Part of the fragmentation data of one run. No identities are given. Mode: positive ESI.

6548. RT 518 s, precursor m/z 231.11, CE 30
223.87: 100
177.22: 35
168.23: 35
135.94: 24
110.73: 25
90.01: 27
77.29: 32
77.05: 27
73.94: 29
73.84: 28
73.24: 26
66.91: 29
62.86: 33
60.11: 28
55.47: 30

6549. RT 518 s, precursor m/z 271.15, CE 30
224.86: 100
174.60: 52
141.05: 51
131.62: 39
130.56: 39
129.79: 42
127.92: 43
117.96: 41
116.14: 41
110.74: 41
81.47: 41
74.36: 41
73.78: 50
70.91: 63
69.61: 47
64.21: 41
62.65: 45
57.77: 41

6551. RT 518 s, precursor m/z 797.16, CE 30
766.59: 60
418.01: 52
305.29: 48
303.58: 46
301.50: 59
301.48: 100
288.09: 43
271.81: 48
239.48: 54
189.21: 50
131.61: 45
103.65: 55
81.43: 45
71.50: 60
60.86: 46

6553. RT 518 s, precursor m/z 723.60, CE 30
635.40: 62
604.49: 58
561.62: 50
452.59: 50
416.43: 50
378.09: 51
224.95: 100
194.58: 59
145.84: 51
130.15: 60
112.91: 52
102.07: 52
88.48: 53
84.43: 51
77.34: 53
68.13: 57
67.99: 59
65.43: 68

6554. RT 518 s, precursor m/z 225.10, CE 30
225.35: 100
213.35: 54
188.68: 48
133.40: 62
119.45: 45
89.55: 49
72.51: 46
64.80: 48
60.02: 46
56.01: 53
52.81: 43
51.46: 45

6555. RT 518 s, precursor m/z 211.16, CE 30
157.20: 96
96.80: 74
92.77: 80
88.54: 100
80.73: 77
79.32: 89
76.39: 71
63.95: 79
63.00: 92
62.90: 76
59.47: 84
56.04: 75
54.57: 86

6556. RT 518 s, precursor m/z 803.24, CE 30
326.95: 27
301.49: 100
290.49: 30
177.73: 27
161.85: 29
159.32: 35
120.80: 27
118.40: 26
115.13: 34
96.27: 28
90.88: 27
78.16: 31
67.34: 31
62.77: 38
62.77: 31
62.60: 29
55.68: 26

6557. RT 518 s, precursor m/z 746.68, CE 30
687.06: 49
666.91: 39
656.41: 44
591.37: 59
528.48: 39
369.42: 38
301.49: 100
233.02: 37
193.36: 37
172.31: 37
169.32: 38
137.83: 40
120.80: 36
113.88: 39
60.87: 45
59.58: 34
58.70: 36
52.55: 43

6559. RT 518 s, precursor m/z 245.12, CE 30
222.61: 100
214.50: 22
202.52: 24
122.60: 25
107.66: 18
107.55: 20
86.87: 17
77.35: 19
77.31: 18
68.14: 21
68.11: 20
65.44: 25
65.40: 24
62.90: 20
62.90: 18
62.81: 18
58.23: 18
51.18: 19

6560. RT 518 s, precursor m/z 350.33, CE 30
301.49: 44
279.38: 28
263.96: 23
247.49: 22
227.80: 22
221.95: 100
187.04: 21
183.79: 23
134.54: 25
124.10: 22
119.88: 22
107.03: 23
103.99: 21
93.31: 22
88.35: 21
82.79: 21
74.02: 24
51.67: 22

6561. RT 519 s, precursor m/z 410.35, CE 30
397.32: 24
301.49: 46
230.38: 21
221.31: 43
221.30: 100
175.30: 21
160.08: 23
158.80: 19
152.86: 22
113.28: 23
107.64: 21
95.91: 21
92.55: 22
83.02: 20
74.13: 20
66.54: 21
60.53: 24
50.16: 21

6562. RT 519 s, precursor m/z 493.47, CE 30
427.87: 17
386.64: 18
342.05: 18
296.62: 16
221.59: 100
161.29: 15
153.08: 18
113.11: 16
107.47: 15
77.45: 15
77.32: 15
73.99: 16
68.13: 18
68.08: 15
65.54: 15
65.33: 15
65.29: 16
62.88: 17

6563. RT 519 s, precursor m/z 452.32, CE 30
448.40: 29
412.06: 33
342.49: 34
328.56: 29
301.49: 40
277.81: 31
221.60: 39
221.59: 92
221.57: 100
221.56: 39
186.89: 30
116.25: 30
85.14: 33
71.67: 29
71.50: 39
68.77: 30
63.38: 32
53.93: 28

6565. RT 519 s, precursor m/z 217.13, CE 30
111.90: 63
95.62: 65
91.29: 73
88.25: 73
77.36: 73
68.15: 69
68.11: 100
65.50: 51
65.36: 67
65.36: 64
62.38: 62
62.14: 59
56.88: 59
56.41: 57
51.81: 68
50.23: 60

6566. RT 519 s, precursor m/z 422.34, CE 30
301.48: 28
295.04: 20
221.92: 100
159.90: 19
152.08: 19
125.59: 22
116.90: 17
104.26: 17
103.53: 17
85.63: 17
77.35: 15
77.25: 18
72.76: 18
69.15: 17
68.13: 16
66.33: 15
54.46: 16
52.88: 16

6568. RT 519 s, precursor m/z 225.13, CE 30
223.36: 90
223.35: 100
201.17: 45
181.69: 45
127.65: 48
125.05: 45
119.13: 53
100.55: 43
92.38: 44
85.97: 48
67.93: 57
65.32: 54
65.25: 48
65.24: 44
65.24: 45
62.71: 48
62.71: 51
55.74: 45

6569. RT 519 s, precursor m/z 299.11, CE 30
241.94: 51
223.35: 95
223.34: 100
215.66: 43
202.42: 41
198.10: 43
190.35: 50
169.19: 48
102.10: 47
81.74: 45
63.40: 50
63.35: 43
63.27: 63
62.40: 45
60.45: 42
59.52: 41
59.07: 40
52.33: 51

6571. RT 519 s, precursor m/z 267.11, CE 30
222.12: 51
222.10: 100
115.22: 25
111.85: 29
88.57: 33
88.48: 26
84.59: 28
78.82: 29
77.32: 24
57.96: 29
53.33: 26
53.18: 23
52.00: 23
51.09: 32

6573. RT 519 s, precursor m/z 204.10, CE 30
164.78: 72
119.12: 100
113.07: 70
110.44: 75
75.15: 79
67.97: 81
65.37: 76
65.37: 82
65.33: 75
65.25: 82
64.22: 76
63.00: 81
62.78: 89
62.78: 68
62.77: 74
62.74: 73
57.25: 70

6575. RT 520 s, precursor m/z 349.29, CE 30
301.49: 31
268.71: 26
268.70: 31
257.96: 33
222.62: 47
222.61: 100
222.58: 26
220.18: 29
120.51: 25
115.11: 30
114.96: 28
95.29: 27
77.90: 29
71.79: 25
68.53: 28
63.39: 29
63.31: 26
58.66: 28

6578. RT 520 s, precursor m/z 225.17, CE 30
222.43: 100
217.70: 21
190.50: 24
185.86: 21
171.19: 21
129.76: 26
111.83: 21
80.77: 25
68.17: 24
68.06: 22
65.34: 21
64.62: 20
60.77: 23

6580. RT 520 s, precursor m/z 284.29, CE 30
224.84: 100
223.64: 49
220.90: 52
188.93: 54
170.35: 57
84.17: 61
77.07: 51
74.01: 59
67.93: 84
65.31: 53
65.24: 55
65.16: 55
62.64: 65
52.28: 50

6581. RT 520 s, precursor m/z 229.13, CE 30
224.83: 100
157.40: 48
153.79: 47
114.93: 43
109.65: 44
104.12: 44
97.95: 45
88.34: 52
65.96: 46
63.60: 47
62.71: 47
59.25: 43
58.68: 50
57.12: 39

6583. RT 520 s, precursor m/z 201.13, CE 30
139.10: 80
133.41: 73
130.53: 100
94.48: 79
92.25: 83
65.46: 67
65.45: 70
65.44: 78
65.38: 77
63.02: 80
62.92: 78
62.90: 72
62.89: 75
62.58: 77
55.92: 73

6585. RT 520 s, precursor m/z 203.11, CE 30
158.40: 75
122.33: 86
88.30: 73
84.32: 100
80.62: 83
70.95: 93
68.02: 90
67.97: 81
65.30: 69
57.86: 88
57.02: 65

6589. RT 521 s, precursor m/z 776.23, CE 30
527.68: 23
301.48: 40
226.99: 29
222.41: 100
204.15: 23
197.68: 25
150.62: 25
142.79: 27
78.27: 20
77.02: 25
76.97: 23
75.39: 22
67.84: 22
67.74: 27
66.00: 21

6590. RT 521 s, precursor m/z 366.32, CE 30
354.17: 51
288.04: 43
280.10: 42
269.61: 39
269.42: 42
232.61: 54
229.23: 42
225.41: 100
214.05: 42
213.94: 46
180.03: 46
103.27: 44
86.63: 46
70.47: 48

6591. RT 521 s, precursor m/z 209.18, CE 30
191.64: 74
161.32: 83
111.28: 84
88.08: 75
87.94: 70
76.82: 59
73.72: 73
70.65: 100
67.79: 76
67.64: 61
67.63: 68
67.03: 61
65.10: 67
62.58: 65
62.57: 75
54.06: 59

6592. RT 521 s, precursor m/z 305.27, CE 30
244.43: 47
225.18: 67
225.17: 100
222.29: 44
208.80: 44
144.57: 49
126.64: 47
120.00: 48
119.62: 52
84.00: 42
76.87: 53
75.05: 42
73.66: 47
73.62: 46
67.73: 49
62.53: 45
52.22: 44
51.01: 44

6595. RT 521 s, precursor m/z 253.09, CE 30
238.74: 29
223.44: 27
222.76: 100
179.99: 26
173.65: 27
108.86: 25
97.18: 24
88.16: 28
84.97: 26
80.43: 23
80.37: 23
77.64: 24
74.05: 24
70.97: 27
65.45: 24
65.40: 24
62.76: 23
62.16: 24

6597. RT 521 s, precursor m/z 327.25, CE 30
301.49: 26
221.47: 100
186.46: 16
156.99: 15
122.87: 16
115.69: 16
102.09: 16
97.85: 15
80.76: 16
74.03: 15
68.10: 18
67.97: 17
65.45: 14
65.43: 13
65.30: 15
62.87: 15
62.78: 15
57.11: 14

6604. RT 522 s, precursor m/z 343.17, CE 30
301.49: 30
279.90: 15
275.98: 16
221.14: 100
217.28: 15
132.10: 15
86.91: 15
80.66: 14
78.14: 13
77.28: 14
66.44: 13
65.23: 14
60.34: 13

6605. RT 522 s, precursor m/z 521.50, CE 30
347.51: 17
303.58: 21
295.76: 16
221.17: 18
221.15: 28
221.13: 100
221.12: 18
169.66: 17
134.01: 19
129.63: 17
78.17: 17
78.07: 22
68.80: 16
68.78: 19
66.08: 24
63.49: 17
63.44: 19
58.77: 19

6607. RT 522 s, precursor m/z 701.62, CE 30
556.14: 51
543.13: 44
415.03: 48
267.26: 61
233.76: 53
224.58: 98
224.57: 100
102.31: 54
71.07: 51
70.91: 69
65.41: 49
65.39: 58
63.16: 47
62.87: 49
61.60: 49
60.46: 54
60.40: 45
56.05: 52

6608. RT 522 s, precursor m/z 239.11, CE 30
225.26: 100
144.93: 39
135.15: 43
101.66: 42
74.29: 41
68.06: 46
68.05: 48
65.42: 39
65.39: 37
65.33: 50
65.31: 43
65.31: 47
62.76: 43
60.43: 44
59.35: 39
58.72: 38
58.15: 45

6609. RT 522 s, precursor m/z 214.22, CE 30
206.11: 88
196.33: 90
167.06: 98
132.13: 92
108.86: 87
108.51: 100
108.07: 100
107.45: 92
96.55: 93
80.80: 83
77.38: 99
68.27: 85
65.42: 81
62.93: 81
57.23: 80
54.42: 81
53.13: 100
51.95: 74

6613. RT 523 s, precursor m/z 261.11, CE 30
251.98: 20
236.54: 22
230.96: 24
220.86: 20
220.76: 100
220.75: 67
217.98: 21
147.92: 25
102.34: 22
92.79: 20
77.49: 20
68.25: 20
68.23: 21
66.97: 22
66.86: 20
65.60: 21
62.94: 26
62.93: 21

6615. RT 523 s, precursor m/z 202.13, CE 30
170.47: 90
164.14: 72
162.62: 75
152.70: 75
127.43: 76
98.31: 78
96.87: 81
88.04: 89
84.34: 82
77.25: 81
77.12: 93
77.11: 85
65.36: 84
65.16: 85
62.77: 100
56.60: 68
50.55: 73

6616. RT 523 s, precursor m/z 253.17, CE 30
222.14: 100
206.25: 21
135.54: 19
134.59: 26
125.99: 21
117.07: 20
100.56: 20
75.26: 20
65.34: 20
65.28: 19
62.79: 22
58.27: 20

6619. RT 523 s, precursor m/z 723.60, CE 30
716.10: 45
715.60: 43
697.69: 54
682.35: 47
661.47: 48
581.84: 52
536.82: 52
527.24: 53
301.49: 60
280.65: 56
280.64: 50
224.78: 100
211.47: 58
141.62: 42
140.62: 50
98.21: 41
68.05: 59
53.77: 49

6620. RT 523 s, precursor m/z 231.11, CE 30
223.87: 36
223.86: 100
178.25: 29
168.00: 32
161.76: 36
161.46: 33
130.55: 32
115.26: 36
102.71: 30
88.43: 34
81.73: 35
80.10: 32
73.96: 36
68.03: 34
65.32: 35
62.91: 32
62.89: 32
55.78: 32

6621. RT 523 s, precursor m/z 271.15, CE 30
224.86: 100
167.29: 36
166.43: 37
146.19: 35
102.00: 38
90.63: 36
84.35: 38
74.04: 47
70.98: 37
70.95: 43
68.05: 38
65.44: 28
65.42: 38
65.39: 49
65.27: 33
55.78: 30
53.52: 33
50.15: 28

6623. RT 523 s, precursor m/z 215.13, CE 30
153.94: 94
111.09: 88
103.29: 86
102.91: 96
102.40: 100
95.87: 90
74.62: 89
65.71: 87
64.51: 90
63.31: 92
60.89: 97

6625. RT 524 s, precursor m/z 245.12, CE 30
228.64: 84
225.36: 94
225.35: 100
121.22: 68
94.37: 78
84.38: 88
83.46: 77
77.49: 79
73.89: 90
58.45: 77

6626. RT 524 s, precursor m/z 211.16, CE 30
83.64: 88
75.80: 82
72.87: 80
72.33: 74
71.37: 85
68.22: 80
68.09: 80
68.01: 91
67.99: 84
63.23: 98
62.73: 100
61.20: 78

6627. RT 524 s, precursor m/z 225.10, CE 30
159.36: 74
147.29: 70
132.70: 74
123.30: 87
115.21: 75
84.14: 71
77.20: 73
68.01: 100
65.22: 67
62.79: 93

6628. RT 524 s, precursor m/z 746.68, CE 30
527.05: 55
417.61: 51
301.48: 56
224.89: 100
202.04: 50
201.93: 45
181.52: 54
141.00: 49
127.21: 47
121.47: 63
118.11: 54
101.96: 46
88.22: 45
86.61: 47
80.59: 51
77.66: 47
70.84: 57
62.73: 44

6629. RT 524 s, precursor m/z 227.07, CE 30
224.88: 100
157.95: 41
111.01: 39
106.95: 41
94.49: 44
65.93: 53
63.34: 65
56.23: 40

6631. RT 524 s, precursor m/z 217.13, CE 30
191.29: 76
122.50: 68
121.84: 69
114.72: 67
111.38: 70
102.25: 68
96.02: 64
73.95: 69
68.42: 74
65.50: 70
62.98: 62
62.86: 100
62.80: 77
60.83: 64
58.35: 60
58.19: 66
58.18: 61
50.79: 67

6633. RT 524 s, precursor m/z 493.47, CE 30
459.94: 17
318.56: 20
301.49: 32
221.95: 100
171.23: 16
141.28: 20
115.26: 21
115.26: 21
113.77: 18
84.96: 19
79.30: 18
70.89: 18
67.97: 21
62.90: 17
57.76: 17
54.62: 17
53.86: 19
51.07: 17

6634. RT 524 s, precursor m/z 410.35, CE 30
396.39: 56
328.40: 52
250.28: 48
247.50: 49
225.30: 63
225.29: 100
193.02: 51
165.22: 45
141.89: 45
133.58: 48
67.90: 45
65.14: 46
62.80: 52
62.78: 55
62.72: 47
62.68: 51
55.37: 45
51.93: 47

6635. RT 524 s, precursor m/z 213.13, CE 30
137.64: 86
118.34: 100
82.98: 83
77.27: 82
75.13: 98
74.54: 78
57.49: 72
56.45: 81

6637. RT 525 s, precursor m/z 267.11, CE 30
223.13: 20
221.60: 29
221.59: 100
199.07: 19
167.87: 21
158.41: 20
145.66: 18
133.31: 20
126.18: 21
94.28: 19
82.58: 20
80.79: 20
70.96: 23
62.86: 22
58.71: 18

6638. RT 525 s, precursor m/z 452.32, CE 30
444.58: 26
327.49: 25
323.24: 28
301.50: 25
223.35: 100
171.29: 30
137.82: 28
96.06: 25
90.46: 25
84.28: 28
82.86: 27
73.95: 29
68.02: 26
66.80: 25
62.72: 25
62.12: 26
60.35: 27
60.35: 31

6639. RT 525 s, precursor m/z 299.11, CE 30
247.45: 16
221.92: 100
188.34: 18
162.61: 16
145.48: 17
128.86: 16
84.48: 16
74.01: 24
73.99: 16
65.36: 18
62.29: 16
56.06: 14
50.34: 19

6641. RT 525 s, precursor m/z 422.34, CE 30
400.62: 30
379.38: 29
365.14: 24
340.87: 25
307.42: 33
301.49: 48
278.16: 27
260.27: 27
221.88: 32
221.84: 36
221.83: 100
201.11: 33
190.76: 27
143.74: 27
117.02: 25
85.28: 36
77.89: 29
63.71: 29

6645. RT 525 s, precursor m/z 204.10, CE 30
169.91: 73
164.90: 78
122.66: 77
112.35: 75
103.40: 88
102.09: 87
95.03: 73
92.38: 77
91.38: 77
88.60: 80
88.31: 72
79.55: 87
74.01: 100
73.98: 93
69.64: 85
62.84: 72
62.79: 88
62.76: 75

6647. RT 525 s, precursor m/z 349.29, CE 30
332.21: 30
313.33: 26
301.80: 25
301.49: 49
293.53: 27
222.62: 34
222.61: 100
211.68: 26
170.39: 24
164.65: 26
154.31: 25
125.55: 27
102.09: 26
84.70: 26
74.65: 28
68.62: 26
68.62: 24
65.39: 25

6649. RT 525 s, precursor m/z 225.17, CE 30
200.13: 79
181.21: 89
178.12: 85
174.38: 76
152.27: 85
125.32: 85
102.48: 81
93.58: 76
84.42: 100
79.31: 83
68.08: 84
65.35: 67
62.85: 88
62.83: 77
60.42: 72
52.99: 83

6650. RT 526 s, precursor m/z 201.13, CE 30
181.75: 67
165.53: 77
156.94: 67
147.05: 72
141.49: 71
141.44: 68
121.96: 77
102.10: 70
98.18: 75
97.21: 80
92.57: 74
91.86: 66
78.11: 69
73.95: 84
68.28: 76
62.81: 100
56.85: 68
50.88: 66

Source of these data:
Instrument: Thermo Q Exactive HF-X Orbitrap
Method: reversed phase C30, polarity switching
Run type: pooled QC
Sample: sample source: Plasma VLDL Fraction; sec fraction: QC Pool; material: Blood (plasma)
Project: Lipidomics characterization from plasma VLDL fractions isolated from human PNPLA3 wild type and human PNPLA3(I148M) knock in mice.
